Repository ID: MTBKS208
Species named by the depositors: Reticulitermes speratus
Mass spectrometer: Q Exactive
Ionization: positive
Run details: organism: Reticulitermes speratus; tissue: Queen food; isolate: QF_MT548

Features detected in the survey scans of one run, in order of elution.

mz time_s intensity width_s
297.0830 152 1.7e7 4
371.1020 152 1.4e7 4
223.0640 152 6.1e6 5
419.3157 153 5.0e5 4
235.1693 153 2.2e5 28
371.3156 153 1.9e5 4
229.1435 153 1.9e5 17
393.2907 153 1.5e5 9
223.0965 155 3.4e5 30
362.9908 155 2.4e5 16
334.9591 155 2.1e5 16
350.9819 155 1.8e5 14
232.1543 155 1.8e5 26
239.1431 155 1.7e5 34
287.2217 156 2.5e7 64
304.2664 156 5.1e5 62
246.1701 156 1.5e5 24
304.2482 159 8.6e7 81
404.2068 159 1.1e7 12
287.8885 159 7.3e5 26
330.9154 159 5.5e5 31
302.2338 159 3.3e5 32
285.2064 159 2.5e5 56
327.9184 159 2.3e5 27
305.8984 159 1.8e5 26
342.9672 159 1.6e5 9
387.1803 161 4.5e6 12
320.2430 161 1.7e6 103
304.2716 161 2.0e5 58
267.1226 161 1.9e5 12
237.1849 161 1.9e5 88
253.1798 161 1.9e5 40
305.2158 163 3.8e5 83
234.1337 163 3.0e5 146
304.1875 163 1.7e5 18
371.2426 163 1.5e5 10
466.1756 165 4.1e5 13
318.2275 165 3.1e5 50
304.2986 165 2.4e5 17
304.2138 167 5.4e5 52
